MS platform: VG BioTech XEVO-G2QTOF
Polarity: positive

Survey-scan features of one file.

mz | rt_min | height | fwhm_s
393.060 | 3.36 | 1.2e3 | 1
449.038 | 3.37 | 1.4e3 | 1
762.117 | 3.38 | 1.1e3 | 1
393.057 | 3.38 | 3.8e3 | 4
181.049 | 3.38 | 2.1e3 | 3
180.037 | 3.39 | 9.9e2 | 3
400.160 | 3.39 | 1.5e3 | 2
762.107 | 3.39 | 1.0e3 | 2
157.049 | 3.39 | 1.1e3 | 1
355.102 | 3.39 | 7.8e3 | 3
391.043 | 3.39 | 2.9e3 | 3
193.071 | 3.39 | 2.3e3 | 3
398.144 | 3.39 | 1.8e3 | 3
354.092 | 3.39 | 1.5e3 | 3
449.041 | 3.39 | 1.5e3 | 3
559.109 | 3.39 | 1.3e3 | 3
163.039 | 3.39 | 6.8e4 | 3
209.154 | 3.39 | 1.8e3 | 2
179.034 | 3.40 | 8.2e3 | 3
370.113 | 3.40 | 1.8e3 | 4
353.087 | 3.40 | 5.7e3 | 3
165.045 | 3.40 | 9.4e2 | 2
760.092 | 3.40 | 9.4e2 | 2
400.154 | 3.41 | 9.0e2 | 1
341.137 | 3.44 | 1.3e3 | 3
177.054 | 3.44 | 1.1e3 | 3
240.159 | 3.45 | 8.0e3 | 3
425.152 | 3.45 | 9.7e2 | 1
161.131 | 3.46 | 8.6e2 | 2
387.196 | 3.46 | 8.6e2 | 1
425.157 | 3.47 | 1.5e3 | 2
207.138 | 3.47 | 1.2e4 | 3
149.096 | 3.47 | 9.9e2 | 3
189.127 | 3.47 | 1.3e3 | 3
225.148 | 3.47 | 9.7e2 | 2
208.141 | 3.48 | 1.6e3 | 3
163.112 | 3.48 | 8.5e2 | 2
355.100 | 3.50 | 8.6e2 | 2
339.108 | 3.50 | 2.5e3 | 3
377.063 | 3.51 | 1.1e3 | 2
233.085 | 3.51 | 1.5e3 | 3
147.044 | 3.51 | 7.8e3 | 3
235.181 | 3.53 | 3.0e4 | 3
158.961 | 3.61 | 1.7e3 | 41
934.246 | 3.64 | 1.4e3 | 3
932.244 | 3.67 | 7.1e3 | 6
177.054 | 3.68 | 4.7e3 | 3
369.118 | 3.69 | 1.4e3 | 4
934.245 | 3.70 | 1.4e3 | 3
918.249 | 3.73 | 2.8e3 | 3
611.154 | 3.74 | 1.1e3 | 1
916.248 | 3.74 | 1.4e4 | 4
933.264 | 3.74 | 8.0e2 | 1
611.164 | 3.75 | 1.3e3 | 1
918.239 | 3.77 | 1.5e3 | 1
433.147 | 3.77 | 1.2e3 | 3
412.217 | 3.77 | 9.5e2 | 2
224.165 | 3.78 | 1.0e4 | 3
917.272 | 3.78 | 1.2e3 | 1
147.044 | 3.79 | 1.2e4 | 3
339.108 | 3.79 | 1.2e3 | 3
917.249 | 3.81 | 8.8e2 | 1
650.231 | 3.83 | 8.1e2 | 2
650.221 | 3.83 | 9.5e2 | 1
207.138 | 3.86 | 9.3e2 | 4
648.211 | 3.87 | 3.1e3 | 3
225.149 | 3.87 | 1.4e3 | 3
177.054 | 3.91 | 3.1e3 | 3
613.164 | 3.91 | 1.2e3 | 2
303.050 | 3.91 | 7.2e3 | 3
466.103 | 3.91 | 9.5e2 | 2
611.161 | 3.91 | 1.3e4 | 3
314.139 | 3.91 | 1.3e3 | 4
465.102 | 3.92 | 4.5e3 | 3
627.174 | 3.92 | 9.0e2 | 2
163.133 | 3.94 | 8.3e2 | 3
363.142 | 3.94 | 7.9e2 | 2
581.153 | 4.01 | 2.2e3 | 3
182.190 | 4.06 | 1.3e3 | 3
466.106 | 4.07 | 3.2e3 | 2
303.050 | 4.08 | 3.2e4 | 2
465.103 | 4.08 | 1.5e4 | 2
305.055 | 4.08 | 8.0e2 | 1
288.059 | 4.11 | 1.9e3 | 4
449.107 | 4.11 | 1.3e5 | 4
287.055 | 4.11 | 1.1e4 | 4
451.113 | 4.12 | 7.0e3 | 4
897.207 | 4.12 | 4.4e3 | 3
448.101 | 4.12 | 9.1e2 | 3
834.275 | 4.21 | 1.4e3 | 2
581.204 | 4.21 | 8.0e2 | 3
551.102 | 4.23 | 2.6e3 | 2
303.049 | 4.24 | 9.6e2 | 3
450.115 | 4.24 | 9.1e2 | 2
209.154 | 4.28 | 2.4e3 | 3
529.208 | 4.28 | 1.7e3 | 3
609.164 | 4.29 | 5.8e3 | 3
254.154 | 4.29 | 1.6e3 | 3
627.175 | 4.29 | 6.5e3 | 3
236.143 | 4.29 | 1.1e3 | 3
611.170 | 4.30 | 8.1e2 | 2
610.169 | 4.30 | 1.8e3 | 3
133.101 | 4.37 | 1.9e3 | 3
191.143 | 4.37 | 3.5e3 | 3
287.055 | 4.37 | 9.7e2 | 3
209.153 | 4.38 | 1.8e3 | 3
648.211 | 4.42 | 5.4e3 | 3
209.153 | 4.44 | 1.5e3 | 3
609.166 | 4.45 | 1.6e3 | 3
834.275 | 4.45 | 1.1e3 | 2
604.258 | 4.47 | 9.3e2 | 2
434.122 | 4.48 | 1.6e3 | 1
834.279 | 4.48 | 1.6e3 | 1
434.116 | 4.49 | 2.4e3 | 3
630.194 | 4.49 | 8.2e2 | 1
433.112 | 4.49 | 9.4e3 | 3
271.060 | 4.49 | 1.2e3 | 3
834.270 | 4.50 | 1.1e3 | 2
630.201 | 4.50 | 1.4e3 | 3
649.223 | 4.50 | 8.4e2 | 1
449.107 | 4.52 | 9.3e2 | 5
209.153 | 4.52 | 1.7e3 | 3
649.213 | 4.52 | 8.5e2 | 4
137.096 | 4.52 | 1.5e3 | 3
133.101 | 4.53 | 3.3e3 | 3
191.143 | 4.53 | 5.3e3 | 3
409.161 | 4.53 | 1.1e3 | 2
648.202 | 4.55 | 1.2e3 | 1
191.143 | 4.57 | 9.8e2 | 1
463.122 | 4.58 | 4.9e3 | 3
630.202 | 4.64 | 7.9e2 | 3
648.211 | 4.65 | 1.7e3 | 2
632.216 | 4.66 | 6.4e3 | 3
634.226 | 4.66 | 7.9e2 | 1
633.219 | 4.66 | 2.0e3 | 3
449.107 | 4.67 | 2.5e3 | 3
111.020 | 4.76 | 1.0e3 | 6
818.279 | 4.77 | 4.8e3 | 3
819.283 | 4.77 | 1.9e3 | 3
648.211 | 4.78 | 1.5e4 | 3
649.214 | 4.79 | 5.8e3 | 3
819.278 | 4.79 | 1.2e3 | 2
761.265 | 4.79 | 1.0e3 | 2
650.213 | 4.80 | 1.3e3 | 1
835.285 | 4.80 | 1.1e3 | 1
834.274 | 4.81 | 3.0e3 | 3
761.255 | 4.82 | 1.3e3 | 2
835.274 | 4.82 | 1.2e3 | 2
648.211 | 4.87 | 4.7e3 | 3
777.252 | 4.87 | 1.3e3 | 2
394.125 | 4.93 | 8.0e2 | 1
393.124 | 4.94 | 3.6e3 | 3
527.199 | 5.03 | 8.0e2 | 1
545.200 | 5.07 | 1.7e3 | 3
627.166 | 5.07 | 8.5e2 | 1
626.161 | 5.07 | 2.1e3 | 4
527.190 | 5.08 | 1.1e4 | 4
607.147 | 5.08 | 1.6e4 | 4
625.158 | 5.08 | 7.0e3 | 4
632.215 | 5.11 | 8.5e3 | 3
634.224 | 5.11 | 9.6e2 | 3
633.217 | 5.12 | 2.8e3 | 3
613.192 | 5.14 | 1.0e3 | 2
564.189 | 5.16 | 1.4e3 | 1
818.276 | 5.17 | 1.4e3 | 2
564.198 | 5.17 | 2.2e3 | 4
589.138 | 5.17 | 1.6e3 | 4
481.186 | 5.17 | 2.6e3 | 3
492.173 | 5.18 | 1.3e3 | 4
648.175 | 5.18 | 2.8e3 | 3
511.186 | 5.18 | 9.1e2 | 3
482.190 | 5.18 | 8.3e2 | 4
563.194 | 5.18 | 7.5e3 | 4
361.091 | 5.18 | 1.4e3 | 3
491.170 | 5.18 | 4.3e3 | 3
642.185 | 5.18 | 8.4e2 | 5
723.357 | 5.20 | 1.0e3 | 3
563.202 | 5.24 | 9.6e2 | 1
761.257 | 5.24 | 3.0e3 | 3
608.149 | 5.25 | 1.5e3 | 3
762.264 | 5.25 | 1.6e3 | 2
509.180 | 5.26 | 1.3e4 | 4
597.194 | 5.26 | 1.1e3 | 2
592.164 | 5.27 | 1.5e3 | 1
1138.355 | 5.30 | 1.5e3 | 1
465.190 | 5.31 | 3.0e3 | 4
591.153 | 5.31 | 4.1e4 | 5
609.164 | 5.31 | 1.2e4 | 5
1137.360 | 5.31 | 4.8e3 | 3
511.195 | 5.32 | 7.7e3 | 5
493.185 | 5.32 | 6.6e3 | 5
483.201 | 5.32 | 3.1e3 | 4
611.162 | 5.32 | 1.3e3 | 3
494.189 | 5.32 | 2.0e3 | 4
594.152 | 5.33 | 9.3e2 | 2
630.271 | 5.34 | 8.9e2 | 2
1138.387 | 5.34 | 7.8e2 | 1
1137.344 | 5.35 | 9.3e2 | 1
511.199 | 5.38 | 1.9e3 | 1
553.247 | 5.38 | 1.1e3 | 2
158.961 | 5.41 | 1.1e3 | 8
566.214 | 5.42 | 1.7e3 | 3
111.020 | 5.42 | 9.4e2 | 8
565.211 | 5.42 | 5.4e3 | 4
466.265 | 5.46 | 2.9e3 | 2
487.194 | 5.46 | 1.4e3 | 3
639.194 | 5.46 | 8.1e2 | 2
566.211 | 5.49 | 1.0e3 | 3
593.165 | 5.50 | 8.2e2 | 2
1249.296 | 5.50 | 8.5e2 | 1
1170.357 | 5.52 | 8.3e2 | 2
529.195 | 5.52 | 1.8e3 | 1
666.185 | 5.52 | 2.0e3 | 4
1153.350 | 5.53 | 9.8e2 | 4
545.202 | 5.53 | 8.4e3 | 4
627.162 | 5.53 | 2.2e3 | 5
509.181 | 5.53 | 4.2e3 | 5
1250.340 | 5.53 | 8.0e2 | 2
1249.312 | 5.53 | 1.9e3 | 3
527.192 | 5.53 | 3.1e4 | 5
625.160 | 5.53 | 1.8e4 | 5
1151.341 | 5.54 | 3.5e3 | 4
510.185 | 5.54 | 1.3e3 | 4
1169.353 | 5.54 | 1.3e3 | 4
621.208 | 5.54 | 8.2e2 | 2
499.198 | 5.54 | 1.0e3 | 5
626.163 | 5.55 | 5.4e3 | 5
607.149 | 5.58 | 3.2e3 | 4
627.168 | 5.58 | 1.0e3 | 1
666.190 | 5.58 | 9.5e2 | 2
608.153 | 5.59 | 1.1e3 | 4
545.197 | 5.62 | 8.3e2 | 1
588.261 | 5.65 | 1.3e3 | 1
588.262 | 5.65 | 1.5e3 | 3
510.180 | 5.68 | 1.1e3 | 1
510.186 | 5.68 | 1.3e3 | 1
528.196 | 5.69 | 9.7e2 | 1
527.191 | 5.69 | 2.5e3 | 3
509.180 | 5.70 | 5.4e3 | 4
510.181 | 5.70 | 1.6e3 | 2
636.320 | 5.70 | 8.5e2 | 1
511.194 | 5.71 | 1.5e3 | 4
529.205 | 5.71 | 2.4e3 | 3
527.183 | 5.72 | 1.0e3 | 2
158.961 | 5.75 | 1.2e3 | 14
503.209 | 5.75 | 1.8e3 | 4
111.020 | 5.75 | 1.3e3 | 12
597.201 | 5.78 | 1.4e3 | 2
597.202 | 5.81 | 1.1e3 | 1
512.190 | 5.85 | 1.1e3 | 1
1039.389 | 5.86 | 8.3e2 | 2
485.208 | 5.87 | 1.5e3 | 5
1140.374 | 5.87 | 1.1e3 | 2
610.168 | 5.87 | 1.6e4 | 6
1119.352 | 5.87 | 3.0e3 | 4
650.193 | 5.87 | 2.7e3 | 4
1121.353 | 5.87 | 8.1e2 | 3
1137.364 | 5.87 | 1.3e4 | 4
530.212 | 5.87 | 1.4e3 | 4
1217.320 | 5.88 | 1.0e3 | 2
511.197 | 5.88 | 7.9e3 | 5
529.208 | 5.88 | 4.9e3 | 4
1120.356 | 5.88 | 2.0e3 | 4
609.165 | 5.88 | 4.7e4 | 6
483.202 | 5.88 | 2.4e4 | 5
1021.384 | 5.88 | 8.9e2 | 3
612.167 | 5.90 | 1.3e3 | 5
1120.374 | 5.90 | 8.3e2 | 2
563.197 | 5.99 | 1.3e3 | 5
483.208 | 6.01 | 1.1e3 | 1
510.186 | 6.01 | 1.8e3 | 3
565.148 | 6.02 | 8.7e2 | 3
491.171 | 6.02 | 1.8e3 | 3
509.182 | 6.02 | 5.5e3 | 3
544.220 | 6.03 | 2.1e3 | 3
315.265 | 6.15 | 1.2e3 | 3
212.201 | 6.16 | 8.9e2 | 2
158.961 | 6.26 | 1.2e3 | 26
544.203 | 6.32 | 8.2e2 | 1
509.180 | 6.32 | 3.4e3 | 3
510.185 | 6.33 | 9.5e2 | 2
544.223 | 6.33 | 1.3e3 | 2
465.228 | 6.41 | 1.6e3 | 2
589.207 | 6.48 | 9.6e2 | 2
529.186 | 6.49 | 1.2e3 | 1
529.191 | 6.50 | 9.8e2 | 4
495.197 | 6.61 | 9.4e2 | 1
493.185 | 6.62 | 1.7e4 | 3
549.152 | 6.62 | 1.4e3 | 3
527.191 | 6.62 | 1.3e4 | 3
511.196 | 6.62 | 2.5e3 | 3
325.089 | 6.62 | 8.2e2 | 3
529.206 | 6.63 | 8.2e2 | 2
158.961 | 6.65 | 9.9e2 | 17
158.153 | 6.97 | 8.6e2 | 3
158.961 | 7.00 | 9.1e2 | 10
343.295 | 7.25 | 1.2e4 | 4
240.232 | 7.26 | 4.2e3 | 3
149.023 | 7.43 | 9.7e3 | 4
150.027 | 7.44 | 1.1e3 | 4
177.055 | 7.44 | 1.1e4 | 4
549.158 | 7.70 | 1.0e3 | 1
528.226 | 7.71 | 9.2e2 | 3
511.198 | 7.71 | 2.9e4 | 4
493.188 | 7.71 | 1.6e3 | 3
512.201 | 7.72 | 9.0e3 | 4
326.089 | 7.72 | 8.0e2 | 2
325.089 | 7.72 | 1.6e3 | 4
183.080 | 8.10 | 1.8e3 | 4
371.328 | 8.34 | 3.3e3 | 4
184.986 | 9.12 | 8.1e2 | 11
184.986 | 9.26 | 9.8e2 | 3
184.986 | 9.42 | 8.6e2 | 14
399.357 | 9.46 | 8.4e2 | 1
399.357 | 9.48 | 8.9e2 | 2
184.985 | 9.70 | 1.0e3 | 19
184.985 | 9.99 | 1.1e3 | 12
139.988 | 10.03 | 8.0e2 | 8
149.023 | 10.08 | 1.3e3 | 4
283.262 | 10.29 | 9.4e2 | 11
139.988 | 10.70 | 8.9e2 | 20
112.018 | 10.71 | 2.4e3 | 86
111.020 | 10.72 | 5.6e3 | 101
184.985 | 10.73 | 1.1e3 | 40
90.506 | 10.73 | 9.6e2 | 3
111.521 | 10.75 | 8.4e2 | 3
267.265 | 10.82 | 1.1e3 | 2
281.248 | 10.86 | 9.5e2 | 1
255.231 | 10.89 | 9.2e2 | 4
377.327 | 10.90 | 1.0e3 | 4
267.268 | 10.91 | 7.4e3 | 7
421.352 | 10.91 | 8.7e2 | 2
249.259 | 10.93 | 9.1e2 | 3
377.322 | 10.93 | 9.9e2 | 2
300.289 | 10.94 | 7.8e2 | 1
268.269 | 10.96 | 1.0e3 | 2
377.325 | 10.97 | 1.3e3 | 3
283.263 | 10.98 | 7.0e3 | 8
281.245 | 10.98 | 1.6e3 | 1
459.308 | 10.98 | 8.2e2 | 2
149.023 | 10.98 | 1.2e3 | 7
153.129 | 10.99 | 8.6e2 | 2
279.231 | 11.00 | 7.9e2 | 5
326.303 | 11.01 | 8.3e2 | 2
85.076 | 11.02 | 1.4e3 | 5
255.230 | 11.02 | 8.3e2 | 1
339.345 | 11.03 | 1.5e3 | 4
281.247 | 11.03 | 2.4e3 | 9
338.341 | 11.04 | 6.5e3 | 4
339.338 | 11.04 | 1.2e3 | 1
257.267 | 11.06 | 9.4e2 | 1
85.076 | 11.06 | 1.4e3 | 18
271.282 | 11.07 | 8.8e2 | 2
256.263 | 11.07 | 6.1e3 | 2
270.279 | 11.07 | 3.6e3 | 2
188.957 | 11.08 | 4.8e3 | 109
147.931 | 11.09 | 4.2e3 | 109
149.930 | 11.10 | 4.0e3 | 110
283.267 | 11.10 | 1.6e3 | 1
171.148 | 11.10 | 1.1e3 | 17
620.265 | 11.10 | 1.2e3 | 2
621.269 | 11.10 | 2.3e3 | 2
282.279 | 11.12 | 1.0e4 | 2
101.071 | 11.13 | 3.2e3 | 31
146.980 | 11.13 | 9.3e2 | 11
283.266 | 11.13 | 9.9e2 | 1
144.982 | 11.14 | 2.0e3 | 16
190.957 | 11.15 | 4.5e3 | 109
240.159 | 11.16 | 9.0e2 | 7
593.275 | 11.18 | 1.8e3 | 3
271.274 | 11.19 | 5.7e3 | 3
272.276 | 11.19 | 1.1e3 | 1
224.164 | 11.21 | 2.3e3 | 27
240.160 | 11.22 | 8.1e2 | 1
202.180 | 11.24 | 8.1e2 | 7
240.161 | 11.26 | 8.0e2 | 3
240.158 | 11.26 | 7.8e2 | 5
104.106 | 11.28 | 8.3e2 | 12
422.301 | 11.29 | 1.6e3 | 3
338.341 | 11.29 | 5.3e3 | 4
384.346 | 11.30 | 1.6e3 | 4
128.106 | 11.33 | 1.5e3 | 20
102.127 | 11.34 | 1.0e3 | 10
124.086 | 11.38 | 9.4e2 | 10
606.282 | 11.40 | 1.5e3 | 3
607.291 | 11.40 | 6.1e3 | 3
282.299 | 11.46 | 8.5e2 | 2
310.310 | 11.47 | 6.1e3 | 2
284.295 | 11.47 | 1.8e3 | 2
281.295 | 11.48 | 4.0e3 | 4
430.243 | 11.48 | 1.1e3 | 1
245.115 | 11.48 | 7.9e2 | 5
167.034 | 11.49 | 8.4e2 | 3
279.160 | 11.49 | 8.3e2 | 2
391.284 | 11.49 | 4.8e3 | 3
429.240 | 11.49 | 3.7e3 | 4
941.619 | 11.50 | 1.2e3 | 2
392.290 | 11.50 | 1.3e3 | 1
336.326 | 11.50 | 2.2e3 | 3
897.590 | 11.50 | 1.3e3 | 5
